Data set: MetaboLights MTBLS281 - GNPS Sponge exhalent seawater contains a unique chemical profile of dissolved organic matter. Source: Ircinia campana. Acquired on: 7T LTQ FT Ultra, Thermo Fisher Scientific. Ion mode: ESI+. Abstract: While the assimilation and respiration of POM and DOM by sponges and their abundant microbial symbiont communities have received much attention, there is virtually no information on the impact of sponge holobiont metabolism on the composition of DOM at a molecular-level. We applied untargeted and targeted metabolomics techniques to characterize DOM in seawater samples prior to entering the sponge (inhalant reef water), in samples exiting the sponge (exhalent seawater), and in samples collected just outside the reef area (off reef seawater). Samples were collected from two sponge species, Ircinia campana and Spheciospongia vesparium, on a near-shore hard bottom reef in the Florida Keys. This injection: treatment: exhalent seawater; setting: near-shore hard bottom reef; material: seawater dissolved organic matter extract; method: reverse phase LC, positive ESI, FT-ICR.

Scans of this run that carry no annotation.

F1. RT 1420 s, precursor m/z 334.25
263.1798 : 26
274.1304 : 22
275.3341 : 20
280.2165 : 999
288.1074 : 22
298.3465 : 83
306.1134 : 44
316.1444 : 500

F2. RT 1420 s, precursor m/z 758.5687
367.0911 : 160
440.3420 : 260
452.1979 : 332
575.5298 : 166
611.0757 : 206
617.6497 : 239
654.2185 : 271
656.7027 : 217
677.2395 : 397
678.2476 : 169
691.0964 : 471
704.7242 : 212
714.2901 : 743
715.1485 : 407
718.4125 : 251
722.2714 : 367
726.2036 : 150
728.3259 : 288
730.0622 : 191
740.0353 : 393
740.6010 : 999
741.3588 : 357

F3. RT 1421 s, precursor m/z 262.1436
145.9554 : 104
188.0145 : 24
202.1122 : 309
203.0290 : 77
206.0057 : 999
207.1807 : 76
215.0210 : 21
216.0230 : 33
218.1021 : 30
220.0563 : 24
234.1618 : 30
243.1449 : 21
244.1483 : 125
245.2213 : 22
246.2198 : 26
247.0811 : 472
248.1421 : 50

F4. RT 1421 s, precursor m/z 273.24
135.0850 : 144
153.0779 : 63
164.0546 : 62
170.9724 : 104
187.1057 : 137
199.1981 : 83
202.0541 : 85
213.0298 : 133
213.9981 : 160
215.2113 : 61
217.0892 : 103
218.1363 : 72
227.1808 : 217
228.0262 : 76
229.2025 : 73
231.0947 : 207
237.1738 : 120
241.2415 : 92
244.9915 : 258
255.1404 : 999
256.2011 : 351
258.2127 : 149

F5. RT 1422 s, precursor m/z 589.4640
180.9914 : 70
219.1922 : 130
235.0298 : 42
236.9749 : 29
293.2162 : 244
313.1043 : 200
331.2847 : 48
337.0128 : 37
433.2180 : 65
459.3500 : 247
476.4392 : 45
477.1229 : 144
489.4115 : 40
515.3618 : 183
526.6855 : 26
533.0940 : 83
545.1804 : 999
547.4050 : 118
570.7623 : 48
571.3684 : 562
572.2397 : 41

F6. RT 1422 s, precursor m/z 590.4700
180.9940 : 70
219.2632 : 129
220.1256 : 66
293.0426 : 225
293.8563 : 88
313.1820 : 122
314.2735 : 191
434.2197 : 59
459.2191 : 280
460.5010 : 100
477.3037 : 104
515.4224 : 104
516.3286 : 202
533.3628 : 62
534.3043 : 77
535.7822 : 56
545.1551 : 585
546.2020 : 999
548.5174 : 117
571.4014 : 179
572.3464 : 533
573.1219 : 63

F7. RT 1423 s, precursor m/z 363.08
149.1539 : 42
170.9890 : 30
181.0450 : 31
187.0542 : 37
188.0086 : 41
217.1322 : 44
230.1846 : 63
235.1695 : 117
253.1947 : 47
285.1530 : 57
289.3073 : 31
299.1757 : 35
302.2725 : 33
317.0904 : 103
327.1492 : 39
329.9490 : 41
333.1071 : 31
333.9840 : 55
335.2328 : 33
344.1229 : 273
345.0675 : 999
346.1255 : 46

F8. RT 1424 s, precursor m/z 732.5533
388.1162 : 78
425.2853 : 577
456.2198 : 275
476.5284 : 138
495.6960 : 123
496.4821 : 244
569.4503 : 119
591.4579 : 296
594.7858 : 78
614.8733 : 113
623.1249 : 161
631.0363 : 141
633.5661 : 258
674.2157 : 578
676.1642 : 186
679.1222 : 187
683.8616 : 150
688.4684 : 999
690.8010 : 119
696.1321 : 344
713.9219 : 515
715.0576 : 566

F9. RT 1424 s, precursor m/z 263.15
145.9807 : 104
160.0989 : 28
202.1169 : 246
203.1514 : 133
206.0900 : 999
207.0976 : 183
245.0891 : 26
246.1121 : 38
247.1151 : 509
248.0763 : 136

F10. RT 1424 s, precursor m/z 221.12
105.0974 : 55
125.1065 : 85
149.0568 : 42
150.9605 : 78
161.1152 : 367
161.9692 : 88
163.1086 : 62
164.1115 : 90
165.0206 : 112
175.1048 : 100
177.0285 : 72
178.1189 : 127
179.1234 : 131
179.8562 : 45
191.1367 : 71
192.0218 : 73
193.0813 : 160
202.1315 : 187
203.0415 : 999
204.1418 : 242
206.0388 : 58
212.1558 : 45

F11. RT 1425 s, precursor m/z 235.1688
123.0519 : 23
165.0340 : 29
167.0684 : 33
179.0288 : 999
189.1778 : 23
193.0215 : 44
207.1315 : 36
217.0727 : 140

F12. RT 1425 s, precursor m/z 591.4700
237.9954 : 98
293.2083 : 114
294.0818 : 136
295.2598 : 136
315.2504 : 136
324.3031 : 76
392.8365 : 108
415.2429 : 73
460.4515 : 210
461.1835 : 154
516.3445 : 140
517.4789 : 120
545.0887 : 154
546.2787 : 584
547.2108 : 999
549.0189 : 123
555.0446 : 73
562.0051 : 72
562.8981 : 87
572.7835 : 146
573.3134 : 597
574.0844 : 90

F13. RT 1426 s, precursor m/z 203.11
147.0433 : 88
156.8894 : 25
158.9858 : 53
161.1314 : 999
161.9805 : 88
170.9072 : 34
173.1308 : 30
173.9624 : 75
175.0869 : 298
185.0742 : 277
186.1823 : 38
187.8218 : 34

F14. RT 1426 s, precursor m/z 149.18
80.9924 : 365
93.0316 : 145
106.9640 : 595
108.0218 : 546
120.9279 : 999
122.0637 : 219
132.0292 : 378

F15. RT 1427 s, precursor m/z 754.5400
264.2436 : 31
275.0073 : 35
368.4221 : 30
384.2838 : 51
418.0480 : 29
461.1606 : 36
505.9606 : 38
508.3293 : 48
534.5123 : 43
549.5623 : 28
559.1472 : 31
571.5119 : 124
614.4781 : 33
633.9443 : 78
692.8055 : 25
695.3561 : 999
700.1562 : 62
718.2623 : 49
727.3365 : 34
736.7689 : 74
737.2813 : 40
738.1427 : 24

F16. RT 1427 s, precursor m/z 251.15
135.9917 : 28
154.8272 : 21
163.0952 : 42
166.9797 : 119
177.1590 : 36
179.1264 : 45
181.0638 : 54
189.2131 : 28
190.9928 : 205
192.1431 : 56
195.0811 : 200
200.2162 : 73
205.0834 : 164
207.0889 : 38
218.1207 : 35
219.1352 : 30
221.1522 : 22
222.0353 : 50
223.0180 : 999
232.1123 : 30
233.0347 : 325
234.2722 : 23

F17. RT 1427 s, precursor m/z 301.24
125.1657 : 24
200.2151 : 25
203.1988 : 49
215.1987 : 28
216.9899 : 62
227.1297 : 29
232.8179 : 39
241.2316 : 53
242.1044 : 33
243.0917 : 56
244.1968 : 27
246.2074 : 44
255.0197 : 112
257.0785 : 53
258.0551 : 65
259.1419 : 64
265.2261 : 125
269.0826 : 34
271.7044 : 31
273.1778 : 40
283.0953 : 999
284.1311 : 107

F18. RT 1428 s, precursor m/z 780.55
242.2247 : 130
361.3185 : 128
370.1740 : 75
452.3064 : 118
493.7762 : 52
520.4898 : 132
597.4869 : 82
603.3423 : 116
631.9172 : 88
664.0753 : 231
674.6185 : 138
688.5442 : 70
721.2049 : 83
734.8505 : 107
737.1288 : 68
743.8788 : 175
744.6672 : 280
748.6125 : 78
752.0299 : 60
757.7345 : 102
762.8509 : 999
764.2206 : 155

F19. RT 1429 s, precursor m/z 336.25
159.1196 : 21
219.0334 : 21
234.1673 : 35
238.2447 : 23
263.2399 : 34
264.2800 : 36
272.9129 : 23
278.0904 : 26
280.1228 : 999
282.0578 : 62
290.1948 : 51
292.2099 : 56
293.1855 : 28
294.3627 : 52
295.1087 : 33
298.2578 : 64
304.1315 : 47
308.2198 : 61
318.2051 : 595
319.1553 : 96
322.0385 : 30

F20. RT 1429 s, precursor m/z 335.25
209.0658 : 31
236.1528 : 40
245.1306 : 29
247.2676 : 27
262.1229 : 27
263.8189 : 28
271.2398 : 81
273.3290 : 36
275.1349 : 32
277.0589 : 28
278.9757 : 99
281.2799 : 619
289.1882 : 73
290.9495 : 52
292.0752 : 28
292.8210 : 66
299.2297 : 128
307.2071 : 52
317.0428 : 999
317.7169 : 37
318.2353 : 41
321.0882 : 49

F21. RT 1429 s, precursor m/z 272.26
89.9919 : 60
181.0825 : 63
190.2014 : 105
196.9917 : 43
199.8504 : 59
204.1481 : 50
212.2124 : 70
213.0860 : 75
215.0377 : 67
216.1538 : 85
217.9847 : 92
226.2020 : 96
227.1529 : 46
227.9638 : 43
229.1986 : 94
230.1464 : 224
231.0831 : 71
236.1288 : 116
244.0247 : 175
253.9743 : 796
255.2265 : 999
264.2484 : 47

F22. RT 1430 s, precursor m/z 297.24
160.8768 : 34
205.2114 : 27
210.1515 : 36
221.0171 : 37
223.1089 : 50
225.1993 : 71
238.1603 : 61
239.1517 : 48
243.1821 : 42
251.1149 : 163
252.1628 : 68
253.2117 : 91
253.9680 : 68
255.0693 : 63
256.2558 : 53
261.2699 : 107
265.1924 : 64
269.2480 : 63
270.0496 : 54
279.1578 : 999
280.0714 : 131
283.1816 : 29

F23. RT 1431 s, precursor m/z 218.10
109.0118 : 48
126.0291 : 256
136.0862 : 121
138.0505 : 126
146.1160 : 56
148.1038 : 94
158.1103 : 45
161.0937 : 75
162.1108 : 74
167.9181 : 529
172.0973 : 63
173.0281 : 116
174.1945 : 120
175.1186 : 133
176.1116 : 272
176.8485 : 161
186.0024 : 360
189.1062 : 359
199.1294 : 81
200.1155 : 999
201.0364 : 135
203.1745 : 540

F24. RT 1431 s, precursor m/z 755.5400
265.2724 : 195
395.1913 : 301
439.0925 : 129
477.4888 : 136
491.2321 : 136
518.5172 : 586
572.5039 : 444
579.3643 : 176
594.0888 : 141
627.0510 : 281
658.3183 : 143
674.8639 : 331
681.0448 : 456
695.7578 : 258
696.5373 : 999
709.1005 : 364
711.3813 : 207
719.1935 : 404
726.8700 : 179
737.2833 : 543
738.2466 : 395
746.8312 : 275

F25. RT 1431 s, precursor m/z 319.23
118.9645 : 49
191.0764 : 63
201.0333 : 66
202.2079 : 47
202.9685 : 45
231.1311 : 63
232.9846 : 85
243.0999 : 62
255.2345 : 75
259.0759 : 82
260.2775 : 63
261.2203 : 52
263.1289 : 203
269.1331 : 73
273.1946 : 224
276.0189 : 60
277.1093 : 76
283.1504 : 147
288.7026 : 57
291.2241 : 147
301.1669 : 999
301.9658 : 120

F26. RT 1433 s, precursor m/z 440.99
187.1965 : 61
295.9454 : 73
309.3216 : 71
327.1938 : 65
342.3959 : 58
359.9933 : 66
381.2992 : 143
382.3003 : 56
382.9004 : 62
387.2156 : 59
395.1293 : 71
396.1644 : 104
397.0359 : 97
403.9592 : 107
405.1239 : 164
412.4874 : 67
413.2081 : 185
422.2003 : 258
423.0106 : 999
423.7848 : 81
424.4169 : 64
426.1358 : 93

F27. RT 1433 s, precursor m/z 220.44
138.0913 : 73
148.1420 : 39
149.1724 : 41
150.0565 : 64
161.1592 : 95
162.0700 : 108
163.1029 : 81
164.1689 : 150
174.1130 : 118
175.2014 : 110
176.1887 : 34
178.1262 : 316
179.1065 : 173
180.2114 : 105
189.0637 : 42
191.1021 : 78
191.9482 : 217
193.1124 : 107
202.0801 : 999
203.1691 : 497
204.1302 : 218
206.1151 : 67

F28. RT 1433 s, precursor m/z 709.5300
264.1154 : 156
393.4626 : 198
423.3226 : 201
439.0933 : 141
474.9771 : 254
563.2301 : 152
578.9930 : 181
581.3220 : 480
619.3700 : 149
641.1943 : 586
645.9528 : 149
647.9000 : 153
652.3329 : 265
659.0725 : 384
661.3667 : 207
662.9727 : 257
680.0684 : 160
690.9453 : 360
691.4623 : 281
691.9957 : 999
692.6767 : 169
709.5305 : 829

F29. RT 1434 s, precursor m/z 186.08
59.9473 : 60
70.9821 : 24
84.0443 : 31
98.0501 : 43
100.0567 : 29
116.1386 : 27
126.0072 : 377
127.0296 : 45
128.0975 : 33
130.1561 : 62
138.0926 : 122
140.1293 : 59
144.0516 : 345
144.9547 : 52
155.9622 : 24
158.1477 : 49
167.9579 : 999
170.9079 : 40
186.0789 : 298

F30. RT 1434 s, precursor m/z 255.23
96.9410 : 34
108.9948 : 36
130.1286 : 69
167.0755 : 49
173.1200 : 40
181.1834 : 49
182.1916 : 43
185.1443 : 89
194.9564 : 120
196.1169 : 44
197.0582 : 75
199.0187 : 86
208.9961 : 41
211.1247 : 53
213.2073 : 134
214.1108 : 46
219.1508 : 180
227.2639 : 115
227.9715 : 69
237.1147 : 999
237.9180 : 69
240.1620 : 47

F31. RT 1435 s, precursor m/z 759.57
250.1888 : 230
271.9945 : 233
300.9269 : 150
343.0303 : 177
439.4843 : 181
462.9509 : 135
610.3676 : 126
624.1718 : 169
636.0983 : 228
658.1678 : 145
660.8696 : 182
666.4563 : 158
672.3120 : 167
697.2652 : 152
699.4326 : 263
701.2330 : 665
715.7061 : 450
716.4855 : 160
731.7799 : 104
741.0819 : 999
741.8754 : 526
742.5563 : 202

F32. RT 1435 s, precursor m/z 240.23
92.9037 : 25
111.0445 : 422
112.9725 : 28
128.1242 : 105
130.0504 : 999
154.1097 : 55
184.1253 : 43
194.1013 : 51
195.1040 : 24
196.1608 : 40
198.0680 : 35
199.0404 : 36
204.1565 : 27
208.0496 : 61
212.0973 : 80
213.0211 : 46
222.0430 : 276
223.2087 : 63

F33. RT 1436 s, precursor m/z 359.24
190.1640 : 62
229.1507 : 52
231.0262 : 55
259.1698 : 55
265.1167 : 66
271.1921 : 59
275.2542 : 82
285.1698 : 55
297.2183 : 65
299.0876 : 117
300.1924 : 105
313.1454 : 307
314.2690 : 100
315.1521 : 105
317.2329 : 92
320.9521 : 116
322.3177 : 55
327.0281 : 109
331.1443 : 187
340.1559 : 127
341.1031 : 999
342.0974 : 237

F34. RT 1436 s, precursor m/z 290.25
93.0835 : 41
95.0005 : 140
107.0278 : 44
108.9179 : 76
121.0447 : 355
133.0753 : 42
134.9526 : 319
159.0625 : 43
175.0985 : 196
177.1643 : 999
203.1619 : 46
216.2411 : 37
230.0975 : 45
244.0307 : 48
246.1119 : 44
247.9893 : 48
249.1786 : 46
254.0812 : 44
262.2770 : 73
263.1727 : 53
272.1498 : 460
273.1873 : 105

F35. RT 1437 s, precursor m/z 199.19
66.9108 : 84
69.0355 : 148
69.9849 : 96
82.9229 : 162
84.0134 : 91
95.9357 : 86
96.9548 : 250
97.8856 : 133
108.1100 : 78
111.1179 : 98
122.0013 : 123
125.0620 : 80
138.9805 : 97
143.0337 : 78
153.0926 : 95
155.1266 : 77
157.0616 : 158
163.0727 : 151
171.0154 : 189
181.0435 : 999
182.1385 : 58
184.1528 : 119

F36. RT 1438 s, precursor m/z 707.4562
404.3411 : 67
439.2313 : 46
507.3460 : 999
547.2476 : 47
567.2327 : 50
582.5876 : 49
619.3963 : 67
638.9484 : 42
642.4899 : 57
659.1376 : 43
665.8168 : 78
669.2859 : 54
670.9963 : 70
674.8469 : 40
679.1376 : 91
689.2764 : 344

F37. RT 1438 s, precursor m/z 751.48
345.1527 : 107
357.7128 : 77
456.4697 : 38
461.1544 : 74
507.3787 : 65
549.2990 : 45
551.3306 : 999
552.2197 : 106
566.4263 : 32
567.9983 : 64
570.7621 : 46
593.0789 : 39
660.1214 : 39
663.3090 : 63
691.5025 : 84
695.7277 : 35
699.7438 : 104
707.6032 : 88
708.3939 : 34
733.1343 : 285
733.6536 : 53
734.4471 : 45

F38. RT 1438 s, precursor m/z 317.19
198.0885 : 169
203.0687 : 107
212.2151 : 106
214.0164 : 86
215.0711 : 136
217.1568 : 308
219.1416 : 131
226.2429 : 103
229.1029 : 589
243.0895 : 483
245.1700 : 204
247.0173 : 161
255.2125 : 114
257.2070 : 446
259.0966 : 182
261.2502 : 201
266.1423 : 98
268.2430 : 172
270.1629 : 204
271.1615 : 455
273.2403 : 118
299.1649 : 999

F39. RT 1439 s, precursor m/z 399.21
135.0671 : 23
203.1159 : 42
267.0885 : 24
269.0558 : 39
290.8213 : 26
291.3512 : 80
299.1396 : 146
300.0983 : 30
309.1895 : 104
313.1569 : 54
327.2274 : 20
338.4112 : 22
341.0908 : 22
345.0159 : 299
349.1089 : 175
353.2522 : 74
355.4359 : 32
356.2433 : 42
363.1507 : 115
381.0668 : 999
382.0153 : 41
383.4678 : 21

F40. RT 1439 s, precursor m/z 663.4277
227.0686 : 27
301.1793 : 25
303.0189 : 30
358.0140 : 23
375.1585 : 26
402.4698 : 40
409.2827 : 31
419.1330 : 28
437.4147 : 34
441.2447 : 28
463.3337 : 999
464.2903 : 159
490.4829 : 21
546.2499 : 24
564.9114 : 23
575.3431 : 35
576.6573 : 40
605.4294 : 52
613.5620 : 29
619.2079 : 77
627.1424 : 45
645.2018 : 205

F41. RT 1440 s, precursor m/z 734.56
262.1954 : 202
279.9496 : 290
359.2051 : 306
401.1233 : 258
415.4955 : 506
485.2849 : 203
491.6634 : 364
507.5432 : 999
533.0717 : 302
570.9862 : 261
578.2689 : 411
619.2922 : 185
630.2233 : 334
670.9827 : 569
672.4867 : 401
690.3651 : 733
690.8929 : 442
691.4534 : 578
696.8098 : 356
698.0126 : 394
701.0920 : 578
716.4197 : 577

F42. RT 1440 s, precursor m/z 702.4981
227.2181 : 999
245.0964 : 53
270.9630 : 94
359.1045 : 138
360.3353 : 53
369.9241 : 62
455.0180 : 98
473.2839 : 49
527.2350 : 96
546.5511 : 60
551.0768 : 62
563.3571 : 79
601.8881 : 100
604.1450 : 83
629.9651 : 121
657.8454 : 50
665.1351 : 95
666.4807 : 49
684.0821 : 288
685.0406 : 835
685.5940 : 427
687.7943 : 233

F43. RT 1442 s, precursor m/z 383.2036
207.1103 : 22
225.0507 : 28
253.0463 : 38
267.1025 : 225
271.0176 : 38
281.1188 : 172
327.0796 : 999
337.2011 : 27
339.0970 : 25
365.1773 : 70
366.3153 : 28

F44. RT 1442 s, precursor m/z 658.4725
227.1870 : 757
265.1258 : 29
271.1441 : 28
333.1762 : 26
358.2017 : 28
359.2869 : 59
474.9847 : 35
538.2153 : 29
569.1478 : 32
578.1482 : 36
594.3233 : 20
612.0815 : 34
614.4897 : 58
617.3527 : 20
621.4443 : 38
622.2103 : 43
623.1992 : 25
627.0511 : 22
640.2317 : 274
641.1879 : 999
642.8886 : 27

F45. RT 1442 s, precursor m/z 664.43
369.2063 : 36
463.2953 : 999
464.2189 : 536
575.4076 : 134
602.4052 : 49
603.5880 : 44
604.4204 : 94
620.0479 : 73
624.2391 : 43
628.3254 : 37
646.1533 : 62
646.8914 : 36
647.5422 : 33

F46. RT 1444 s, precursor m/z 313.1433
91.0448 : 149
148.9860 : 290
164.1614 : 32
189.2003 : 35
205.0056 : 999
229.1153 : 21
238.1440 : 59
238.8988 : 97
249.2406 : 28
251.9608 : 22
252.8359 : 42
267.2047 : 72
269.2932 : 29
269.8528 : 34
270.8454 : 53
281.0968 : 26
284.9937 : 78
295.0973 : 344
296.0423 : 45

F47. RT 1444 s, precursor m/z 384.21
207.1140 : 22
253.0771 : 22
254.0218 : 25
267.0101 : 118
268.1430 : 191
272.0565 : 36
281.3182 : 72
282.2333 : 157
327.1227 : 359
328.0601 : 999
356.1013 : 20
366.1969 : 93

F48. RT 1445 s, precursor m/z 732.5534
254.1666 : 117
320.1994 : 139
346.8033 : 184
401.9525 : 115
468.0833 : 171
478.1961 : 244
496.4252 : 253
510.5701 : 114
607.2233 : 146
650.1484 : 151
653.3778 : 106
655.9054 : 133
659.9117 : 165
664.8588 : 145
670.5170 : 274
672.2853 : 113
687.9579 : 107
696.1644 : 187
696.9218 : 129
699.9470 : 137
700.7002 : 249
714.2637 : 999

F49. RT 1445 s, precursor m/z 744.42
327.1440 : 34
383.2032 : 750
384.2581 : 999
726.0978 : 32

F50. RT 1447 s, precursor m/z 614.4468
227.2214 : 772
363.1710 : 22
368.9032 : 22
447.2325 : 21
471.4601 : 38
475.2950 : 36
486.3592 : 25
487.2340 : 21
509.0246 : 40
513.1022 : 21
529.2960 : 27
533.1465 : 25
545.9569 : 22
570.3564 : 45
586.9410 : 22
596.1203 : 146
597.1850 : 999

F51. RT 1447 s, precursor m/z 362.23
185.0080 : 62
186.0957 : 47
249.1988 : 20
258.9223 : 677
259.9998 : 999
285.7272 : 35
286.3544 : 25
286.8687 : 86
287.7661 : 133
303.0581 : 37
305.2205 : 24
317.1227 : 40
318.1181 : 55
319.3018 : 25
331.1660 : 27
343.1902 : 69
344.0758 : 106
345.0792 : 38
347.7954 : 28

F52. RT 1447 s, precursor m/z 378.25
252.0374 : 21
261.0703 : 23
280.1474 : 119
290.2374 : 21
296.9932 : 36
304.2158 : 31
307.3249 : 48
309.2373 : 22
332.3407 : 34
333.1552 : 52
334.2609 : 30
335.3640 : 47
342.2098 : 25
351.3080 : 27
359.3175 : 91
360.0988 : 148
360.9901 : 999
362.3548 : 46

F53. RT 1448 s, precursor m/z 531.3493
305.1132 : 57
331.0826 : 999
332.2677 : 86
443.3423 : 81
449.2820 : 43
451.0909 : 53
512.9995 : 167
514.4279 : 45

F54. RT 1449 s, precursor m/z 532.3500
305.2868 : 61
331.1807 : 999
332.1230 : 309
396.3264 : 46
404.3623 : 52
443.4056 : 58
472.1865 : 52
487.5312 : 50
513.8238 : 101
514.4059 : 99
515.1638 : 102

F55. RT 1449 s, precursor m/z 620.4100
361.2430 : 70
375.3393 : 63
393.1480 : 94
413.1271 : 53
419.2780 : 999
420.3108 : 152
421.2267 : 128
454.7065 : 113
459.2314 : 162
494.4087 : 59
507.1237 : 73
509.2054 : 163
525.3115 : 77
532.6998 : 74
541.9576 : 155
553.0881 : 71
562.1736 : 73
574.8685 : 94
584.5825 : 60
592.0635 : 141
602.2091 : 413
618.7297 : 70

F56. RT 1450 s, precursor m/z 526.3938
227.2159 : 674
283.0995 : 29
356.9577 : 22
403.1873 : 30
455.1019 : 35
468.4001 : 21
481.2401 : 38
483.2823 : 22
490.8137 : 30
494.6721 : 30
508.0815 : 71
509.0075 : 999
509.5597 : 115

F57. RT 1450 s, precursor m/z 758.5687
281.1948 : 577
311.1690 : 299
396.3995 : 449
413.8272 : 290
435.3542 : 377
476.3841 : 370
522.2596 : 199
638.7667 : 490
639.8089 : 287
640.9550 : 433
657.3405 : 358
676.7411 : 223
677.7921 : 191
678.5626 : 232
696.3287 : 208
699.1696 : 761
703.3109 : 246
705.2712 : 317
715.3480 : 378
726.4289 : 560
740.4250 : 999
741.1630 : 401

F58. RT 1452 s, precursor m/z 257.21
183.0624 : 33
187.0901 : 27
196.9736 : 54
207.1076 : 32
211.2087 : 21
212.1842 : 25
214.0769 : 20
215.2266 : 34
225.0505 : 999
229.1753 : 66
239.1388 : 201
240.1543 : 63
242.0592 : 47
243.0688 : 83

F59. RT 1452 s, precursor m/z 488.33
261.1054 : 161
287.1028 : 999
288.2310 : 172
429.2903 : 136
430.4348 : 122
431.2415 : 163
443.2601 : 218
444.1887 : 161
445.3101 : 175
452.2530 : 203
470.1435 : 725
471.0836 : 697

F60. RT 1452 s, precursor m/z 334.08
208.8416 : 108
263.2211 : 164
272.1869 : 203
273.0485 : 112
274.2816 : 154
280.2436 : 828
287.2633 : 140
288.1259 : 247
289.2565 : 152
291.1448 : 167
297.8785 : 147
302.1244 : 94
305.2294 : 89
306.1630 : 241
315.1198 : 440
316.1303 : 999

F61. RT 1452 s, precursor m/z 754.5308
296.1397 : 22
393.2332 : 36
416.0657 : 34
431.3489 : 34
495.5557 : 33
498.4522 : 42
571.2963 : 193
571.8044 : 34
608.1087 : 44
634.3960 : 35
638.1523 : 20
678.1836 : 28
693.3484 : 21
694.8365 : 158
695.4066 : 999
710.1592 : 27
718.0647 : 59
736.2225 : 91
736.8065 : 44

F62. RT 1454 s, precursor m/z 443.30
243.1676 : 275
245.1336 : 52
277.1176 : 87
286.7720 : 54
316.2222 : 87
333.2790 : 44
357.8892 : 49
359.1584 : 72
367.4002 : 73
383.0259 : 84
386.7957 : 135
388.0382 : 65
396.9604 : 78
397.9965 : 120
399.1707 : 89
400.3137 : 52
408.2903 : 48
411.2562 : 77
415.3799 : 56
416.0297 : 79
425.1524 : 999
425.9576 : 202

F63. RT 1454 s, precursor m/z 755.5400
342.7352 : 85
357.0959 : 118
391.3624 : 74
393.1324 : 107
421.1917 : 74
485.0303 : 60
566.2307 : 79
594.1950 : 59
623.1200 : 58
627.3224 : 109
655.5308 : 67
665.2617 : 70
666.8936 : 49
672.6815 : 95
686.0964 : 75
695.4487 : 170
696.3361 : 999
709.0343 : 54
710.1701 : 51
719.3625 : 116
727.3708 : 49
737.4463 : 212
